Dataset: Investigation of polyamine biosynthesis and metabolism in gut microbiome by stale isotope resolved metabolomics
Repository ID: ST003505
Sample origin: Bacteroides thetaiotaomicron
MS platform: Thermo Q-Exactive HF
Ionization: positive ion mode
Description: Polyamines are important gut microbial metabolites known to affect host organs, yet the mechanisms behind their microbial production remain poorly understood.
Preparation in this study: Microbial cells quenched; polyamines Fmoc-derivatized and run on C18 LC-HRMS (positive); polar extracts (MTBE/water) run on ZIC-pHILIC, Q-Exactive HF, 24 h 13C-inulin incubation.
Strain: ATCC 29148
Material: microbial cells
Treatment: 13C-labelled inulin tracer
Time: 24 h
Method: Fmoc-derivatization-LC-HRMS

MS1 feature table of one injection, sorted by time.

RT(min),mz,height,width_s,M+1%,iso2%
7.83,368.1969,3.5e6,10,24,-
7.83,386.0815,3.2e6,12,20,-
7.83,209.5575,1.8e6,8,14,-
7.83,433.1736,1.7e6,8,-,-
7.83,173.0922,1.6e6,11,-,-
7.83,208.5679,1.3e6,6,-,-
7.83,409.0973,9.2e5,15,-,-
7.83,377.0808,8.0e5,14,-,-
7.83,403.0441,7.4e5,16,-,-
7.84,336.0540,9.2e5,17,-,-
7.85,358.0866,4.6e6,18,21,-
7.85,320.0893,2.9e6,12,-,-
7.85,186.5415,2.6e6,20,-,-
7.85,434.2074,1.1e6,15,-,-
7.85,386.1702,7.8e5,8,-,-
7.85,197.0598,7.6e5,22,-,-
7.86,411.0864,3.3e6,14,-,-
7.86,317.0808,3.0e6,10,45,-
7.86,198.5511,2.2e6,20,18,-
7.86,633.1544,2.1e6,12,-,-
7.86,401.0475,1.2e6,11,-,-
7.86,336.6044,9.5e5,7,42,-
7.86,354.0649,9.5e5,12,-,-
7.86,352.0268,8.4e5,21,-,-
7.86,916.2651,8.1e5,12,-,-
7.86,485.1548,8.1e5,7,74,-
7.86,405.1423,7.5e5,6,-,-
7.87,593.2964,2.6e6,17,-,-
7.87,417.1419,1.6e6,7,36,-
7.87,543.1599,1.6e6,10,71,-
7.87,345.9267,1.0e6,8,-,-
7.87,177.5362,9.9e5,18,-,-
7.87,361.1525,9.9e5,8,-,-
7.87,193.1588,7.5e5,12,-,-
7.88,524.2393,7.3e6,12,36,-
7.88,383.1601,7.1e6,11,27,-
7.88,619.1653,4.6e6,12,45,11
7.88,465.6309,3.4e6,10,60,-
7.88,643.1834,3.2e6,8,-,-
7.88,455.1025,2.3e6,15,28,-
7.88,495.6369,1.6e6,7,-,-
7.88,514.1575,1.6e6,10,38,-
7.88,974.2710,1.5e6,10,64,-
7.88,375.1108,1.5e6,8,27,-
7.88,179.0975,1.1e6,4,-,-
7.88,393.0530,1.1e6,11,-,-
7.88,614.6823,9.4e5,9,50,-
7.88,636.7009,9.2e5,6,-,-
7.88,572.1624,8.8e5,8,84,-
7.88,501.1688,8.7e5,10,-,-
7.89,116.0345,6.5e6,4,-,-
7.89,450.2288,3.8e6,14,-,-
7.89,159.0765,3.8e6,9,-,-
7.89,634.1575,1.1e6,6,-,-
7.90,494.6337,5.6e6,12,67,-
7.90,711.3149,7.8e5,9,-,-
7.90,678.1742,7.5e5,13,-,-
7.90,271.0965,7.5e5,9,-,-
7.91,120.0294,4.1e6,12,-,-
7.91,643.6852,2.1e6,8,49,-
7.91,614.1806,1.4e6,7,-,-
7.91,594.2998,1.0e6,15,-,-
7.92,394.0693,4.5e6,8,22,-
7.92,339.1705,3.6e6,12,27,-
7.92,440.2179,2.0e6,9,-,-
7.92,691.1592,1.8e6,12,-,-
7.92,101.0237,1.8e6,10,-,-
7.92,199.1230,1.5e6,9,-,-
7.92,143.0816,8.4e5,11,-,-
7.93,298.1074,4.4e6,10,21,-
7.93,134.0449,4.1e6,5,-,-
7.93,730.1914,3.5e6,8,111,-
7.93,672.1861,2.8e6,9,79,-
7.93,595.2073,2.5e6,6,28,-
7.93,473.1136,1.3e6,13,-,-
7.93,198.0761,1.1e6,8,-,-
7.93,546.1728,1.0e6,6,43,-
7.94,523.6365,7.3e6,11,76,-
7.94,598.6943,3.8e6,9,63,-
7.94,569.6917,2.1e6,12,80,-
7.94,315.1339,1.9e6,15,-,-
7.94,486.1791,1.8e6,10,-,-
7.94,733.1893,1.7e6,9,-,-
7.94,401.1710,1.4e6,9,-,-
7.94,195.0806,1.0e6,17,-,-
7.94,240.0655,8.7e5,3,-,-
7.94,644.7490,8.1e5,11,-,-
7.95,470.2051,7.0e6,12,32,-
7.95,711.2182,5.0e6,8,47,-
7.95,469.0919,4.9e6,17,-,-
7.95,226.1550,4.7e6,9,11,-
7.95,118.0865,4.7e6,15,13,-
7.95,76.0400,4.6e6,12,-,-
7.95,362.2976,4.4e6,14,-,-
7.95,398.2439,4.3e6,13,24,-
7.95,459.2033,4.1e6,9,28,-
7.95,272.2948,3.6e6,9,25,-
7.95,179.0948,3.5e6,11,-,-
7.95,213.0184,3.2e6,18,-,-
7.95,199.0294,3.0e6,23,-,-
7.95,212.1070,1.9e6,8,-,-
7.95,179.0735,1.7e6,8,-,-
7.95,231.0289,1.0e6,16,-,-
7.95,179.7815,1.0e6,8,-,-
7.95,453.1652,9.4e5,8,-,-
7.95,224.1281,8.7e5,14,-,-
7.95,692.1625,8.3e5,14,-,-
7.96,209.1286,3.1e6,9,16,-
7.96,749.1651,2.3e6,11,54,-
7.96,579.2813,1.9e6,15,41,-
7.96,599.6996,1.9e6,10,-,-
7.96,551.1758,1.7e6,6,60,-
7.96,735.1774,1.5e6,6,48,-
7.96,522.1728,1.4e6,5,-,-
7.96,544.6503,1.0e6,9,-,-
7.96,291.0403,1.0e6,11,-,-
7.96,822.3831,9.3e5,12,59,-
7.97,728.3493,5.5e6,11,-,-
7.97,729.3531,4.2e6,11,-,-
7.97,256.0968,2.9e6,9,-,-
7.97,179.0929,2.8e6,9,-,-
7.97,304.8724,2.5e6,4,-,-
7.97,527.0973,1.7e6,14,-,-
7.97,217.0401,1.5e6,18,-,-
7.97,132.1214,1.3e6,8,-,-
7.97,194.0964,1.3e6,11,-,-
7.97,545.1518,1.2e6,6,-,-
7.97,116.0983,1.2e6,6,-,-
7.97,273.0298,1.1e6,9,-,-
7.97,734.1917,9.3e5,11,-,-
7.97,88.2967,8.8e5,9,-,-
7.97,453.1141,8.0e5,17,-,-
7.97,392.6403,8.0e5,9,-,-
7.98,558.2234,3.9e6,9,-,-
7.98,98.0605,3.9e6,10,-,-
7.98,206.5389,2.9e6,17,22,-
7.98,133.1247,1.6e6,5,-,-
7.98,677.1711,1.4e6,16,-,-
7.98,713.2319,1.2e6,9,-,-
7.98,116.0902,1.1e6,6,-,-
7.98,88.2951,1.1e6,9,-,-
7.98,708.3736,1.0e6,8,41,-
7.98,540.6887,9.3e5,14,-,-
7.98,309.0508,7.9e5,12,-,-
7.99,114.0916,7.5e6,8,-,-
8.00,180.1014,3.2e6,9,14,-
8.00,227.0243,2.4e6,18,-,-
8.00,353.1598,2.3e6,10,-,-
8.00,216.5835,1.8e6,11,-,-
8.00,730.3558,1.5e6,10,37,-
8.00,470.0953,1.3e6,17,-,-
8.00,175.1078,1.2e6,9,-,-
8.00,600.2017,1.1e6,9,-,-
8.00,522.6743,9.5e5,11,-,-
8.00,493.1703,7.7e5,7,-,-
8.01,362.7995,2.3e6,14,-,-
8.01,344.6203,1.4e6,7,-,-
8.01,559.2267,1.2e6,10,-,-
8.01,195.0079,1.0e6,12,-,-
8.01,92.0374,7.8e5,20,-,-
8.01,108.5368,7.6e5,16,-,-
8.01,160.1072,7.6e5,10,-,-
8.02,312.1230,7.1e6,12,21,-
8.02,218.0469,2.0e6,11,22,-
8.02,205.0755,1.9e6,10,-,-
8.02,211.1442,9.1e5,17,-,-
8.02,352.1545,9.1e5,9,-,-
8.02,194.1177,8.6e5,11,-,-
8.03,254.1498,6.6e6,9,15,-
8.03,335.1390,1.7e6,7,26,-
8.03,228.1707,1.6e6,10,-,-
8.03,90.0555,1.5e6,10,-,-
8.03,393.1486,1.4e6,17,-,-
8.03,413.1653,1.3e6,8,-,-
8.03,570.6973,1.1e6,11,59,-
8.03,174.0762,9.4e5,9,-,-
8.03,525.2710,7.5e5,17,-,-
8.03,228.9907,7.4e5,15,-,-
8.04,190.0024,1.1e6,17,-,-
8.04,622.4577,8.0e5,11,-,-
8.04,321.1234,7.9e5,8,-,-
8.05,565.2657,2.3e6,18,48,-
8.05,204.0084,1.3e6,12,-,-
8.05,222.0191,7.4e5,18,-,-
8.06,171.9919,1.1e6,17,-,-
8.06,299.3057,8.3e5,12,-,-
8.07,99.5316,7.8e6,16,-,-
8.07,245.0349,1.4e6,17,-,-
8.07,355.2630,8.5e5,11,-,-
8.07,253.6018,8.2e5,7,-,-
8.07,508.2026,8.1e5,11,49,-
8.08,264.6036,8.0e5,8,-,-
8.09,158.1540,6.6e6,14,10,-
8.09,265.1099,1.6e6,6,-,-
8.09,373.2737,1.1e6,9,-,-
8.10,412.3210,3.7e6,8,-,-
8.10,81.5212,8.5e5,10,-,-
8.10,709.3744,8.3e5,9,-,-
8.11,90.5264,6.9e6,9,-,-
8.11,270.2791,5.6e6,14,-,-
8.11,483.2141,1.5e6,15,-,-
8.12,198.0675,2.0e6,6,-,-
8.12,225.1962,1.4e6,12,-,-
8.12,189.0623,1.1e6,6,-,-
8.14,180.5545,5.4e6,7,21,-
8.14,341.1077,4.6e6,7,19,-
8.14,318.0919,1.6e6,6,-,-
8.15,308.3165,7.3e6,10,28,-
8.15,473.3626,6.1e6,10,-,-
8.15,482.2109,4.7e6,13,-,-
8.15,408.1272,4.1e6,7,25,-
8.15,310.3233,4.1e6,9,-,-
8.15,579.1703,3.1e6,7,35,-
8.15,288.0781,3.0e6,9,42,-
8.15,272.2858,2.8e6,14,-,-
8.15,437.3414,2.4e6,10,38,-
8.15,436.6463,2.3e6,6,-,-
8.15,579.2066,2.2e6,4,-,-
8.15,619.2022,2.1e6,6,-,-
8.15,140.9972,2.0e6,7,-,-
8.15,658.4882,2.0e6,4,38,70
8.15,154.9903,1.9e6,7,-,-
8.15,654.4749,1.8e6,5,52,96
8.15,317.0992,1.7e6,7,-,-
8.15,271.2825,1.6e6,13,-,-
8.15,652.4681,1.6e6,4,44,-
8.15,472.2213,1.4e6,16,-,-
8.15,323.0878,1.3e6,9,-,-
8.15,657.4851,1.2e6,4,-,-
8.15,413.3241,1.1e6,7,-,-
8.15,516.2108,1.0e6,4,-,-
8.15,182.0238,9.8e5,2,-,-
8.15,274.2925,9.0e5,12,-,-
8.15,523.6552,7.4e5,6,-,-
8.15,397.1070,1.6e6,7,-,-
8.15,639.7251,1.0e6,6,-,-
8.15,637.1759,8.0e5,5,-,-
8.16,436.6284,4.2e6,9,54,-
8.16,527.6728,1.3e6,6,-,-
8.16,520.1976,1.3e6,6,87,-
8.16,619.2380,1.0e6,5,-,-
8.16,650.1810,1.0e6,6,-,-
8.18,407.6256,6.0e6,7,17,-
8.18,303.2998,3.4e6,11,-,-
8.18,436.6635,2.7e6,4,65,-
8.18,474.3660,2.2e6,8,-,-
8.18,348.1206,2.1e6,11,-,-
8.18,633.1542,2.0e6,9,-,-
8.18,465.6492,1.7e6,7,42,-
8.18,312.3298,1.7e6,11,-,-
8.18,691.1951,1.7e6,5,51,-
8.18,179.1031,1.5e6,2,-,-
8.18,344.6382,1.4e6,6,70,-
8.18,425.3414,9.2e5,9,-,-
8.19,409.1757,5.1e6,19,-,-
8.19,336.0997,4.8e6,6,20,-
8.19,501.2020,2.9e6,7,41,-
8.19,379.6391,2.5e6,9,-,-
8.19,317.1170,2.4e6,6,52,-
8.19,457.1723,2.3e6,6,-,-
8.19,622.2130,2.1e6,7,44,-
8.19,283.0468,1.7e6,4,-,-
8.19,688.2326,1.4e6,5,-,-
8.19,519.7039,1.3e6,3,-,-
8.19,385.6409,1.1e6,4,-,-
8.19,359.1183,1.1e6,6,-,-
8.19,273.2892,1.0e6,9,-,-
8.19,507.2605,8.6e5,6,-,-
8.19,666.2483,8.0e5,7,-,-
8.20,494.2284,6.7e6,10,30,-
8.20,425.2070,5.6e6,8,28,-
8.20,575.1489,4.9e6,5,32,-
8.20,633.1896,3.7e6,5,46,-
8.20,190.0862,3.7e6,10,-,-
8.20,563.1490,3.4e6,9,34,-
8.20,315.6174,2.2e6,7,62,-
8.20,618.2188,1.7e6,8,-,-
8.20,102.0554,1.6e6,7,-,-
8.20,380.6191,1.6e6,3,-,-
8.20,386.1394,1.4e6,4,-,-
8.20,357.0756,1.4e6,7,-,-
8.20,400.1564,1.3e6,5,-,-
8.20,312.0316,1.2e6,6,-,-
8.20,382.0961,1.2e6,7,-,-
8.20,465.6857,1.1e6,4,-,-
8.20,556.6771,1.1e6,3,-,-
8.20,356.0408,9.3e5,3,-,-
8.21,514.1786,3.6e6,9,75,-
8.21,526.2005,3.4e6,7,-,-
8.21,610.1761,3.0e6,7,39,-
8.21,327.1421,1.6e6,6,-,-
8.21,399.6548,1.4e6,5,-,-
8.21,304.8774,1.4e6,3,-,-
8.21,325.0578,1.2e6,7,-,-
8.21,550.7368,1.2e6,5,-,-
8.21,476.1670,1.0e6,4,-,-
8.21,212.1068,9.5e5,7,-,-
8.21,413.0794,9.0e5,6,-,-
8.21,340.0264,9.0e5,3,-,-
8.22,213.1234,1.8e6,8,-,-
8.22,466.2339,1.3e6,8,-,-
8.22,501.6804,1.1e6,3,-,-
8.22,328.1451,9.7e5,6,-,-
8.23,355.0375,4.4e6,10,-,-
8.23,86.0606,2.7e6,7,-,-
8.23,443.6545,2.5e6,8,-,-
8.23,760.2580,1.7e6,8,69,-
8.23,380.1405,1.5e6,5,-,-
8.23,148.0605,1.4e6,9,-,-
8.23,519.2023,1.0e6,6,-,-
8.23,296.0594,9.0e5,8,-,-
8.24,179.2221,7.6e6,7,-,-
8.24,326.1386,6.8e6,8,-,-
8.24,491.1829,5.0e6,7,42,-
8.24,178.9510,4.8e6,6,-,-
8.24,540.1791,4.8e6,10,21,-
8.24,178.9468,4.0e6,4,-,-
8.24,386.6089,3.6e6,9,37,-
8.24,702.2482,2.7e6,7,65,-
8.24,179.0649,2.6e6,12,-,-
8.24,180.0655,2.2e6,8,-,-
8.24,617.7173,2.0e6,7,-,-
8.24,472.6383,1.4e6,4,-,-
8.24,515.1822,1.4e6,6,-,-
8.24,179.0410,1.2e6,5,-,-
8.24,77.0396,1.1e6,4,-,-
8.24,404.1969,1.0e6,4,-,-
8.24,476.6687,7.9e5,6,-,-
8.25,952.4272,7.2e6,9,69,-
8.25,179.1001,6.7e6,9,-,-
8.25,179.0681,3.8e6,7,-,-
8.25,549.7340,3.2e6,10,76,-
8.25,443.6363,2.3e6,5,-,-
8.25,578.1599,2.1e6,6,-,-
8.25,410.1792,1.9e6,16,-,-
8.25,350.0696,1.8e6,8,-,-
8.25,633.2170,1.8e6,6,-,-
8.25,308.0467,1.7e6,6,-,-
8.25,340.0687,1.7e6,17,-,-
8.25,427.5938,1.7e6,7,-,-
8.25,172.0756,1.6e6,8,-,-
8.25,636.1920,1.3e6,3,-,-
8.25,121.0690,1.2e6,7,-,-
8.26,673.2433,1.4e6,6,-,-
8.26,324.1068,1.3e6,10,-,-
8.27,495.6908,7.5e6,10,18,-
8.27,178.3934,5.2e6,7,-,-
8.27,179.7816,4.7e6,6,-,-
8.27,480.1999,4.7e6,5,-,-
8.27,104.0710,2.1e6,8,-,-
8.27,152.0624,1.8e6,8,-,-
8.27,139.0548,1.7e6,11,-,-
8.27,130.0652,1.7e6,9,-,-
8.27,500.1804,1.3e6,10,-,-
8.27,444.1559,1.2e6,5,-,-
8.27,151.0546,1.1e6,6,-,-
8.27,342.0651,1.1e6,8,-,-
8.27,91.0548,1.1e6,15,-,-
8.27,163.0542,9.0e5,6,-,-
8.28,281.2952,6.6e6,9,-,-
8.28,322.6252,5.2e6,8,30,-
8.28,324.0543,4.4e6,14,-,-
8.28,538.2533,4.3e6,9,-,-
8.28,481.1902,3.2e6,7,-,-
8.28,368.0806,2.1e6,18,-,-
8.28,165.0548,2.0e6,7,-,-
8.28,954.4306,1.9e6,7,-,-
8.28,177.0700,1.8e6,13,-,-
8.28,591.1707,1.8e6,7,-,-
8.28,429.1236,1.5e6,8,-,-
8.28,613.1310,1.5e6,4,-,-
8.28,75.0240,9.8e5,4,-,-
8.28,412.3057,6.8e6,7,57,-
8.28,534.1804,5.9e6,13,61,-
8.28,662.1888,4.9e6,11,-,-
8.28,508.6492,2.8e6,4,62,-
8.28,278.0578,2.5e6,7,-,-
8.28,527.1883,2.3e6,13,85,-
8.28,176.0623,2.2e6,13,-,-
8.28,386.1751,2.0e6,8,-,-
8.28,732.2367,1.4e6,7,-,-
8.28,651.2479,1.4e6,6,-,-
8.28,595.1837,1.2e6,4,-,-
8.28,150.0469,1.1e6,7,-,-
8.29,400.1703,5.6e6,5,52,-
8.29,496.1921,4.9e6,11,-,-
8.29,136.0758,3.6e6,10,-,-
8.29,646.7332,3.3e6,5,54,-
8.29,404.1492,2.6e6,7,-,-
8.29,241.1051,2.4e6,7,-,-
8.29,605.1367,2.4e6,8,-,-
8.29,257.1284,2.0e6,9,-,-
8.29,479.6464,2.0e6,7,-,-
8.29,469.6729,1.6e6,10,-,-
8.29,390.6063,1.4e6,7,-,-
8.29,533.1696,1.3e6,5,-,-
8.29,503.6769,9.9e5,7,-,-
8.30,392.1937,5.3e6,16,-,-
8.30,418.3893,3.7e6,10,-,-
8.30,88.0398,2.5e6,8,-,-
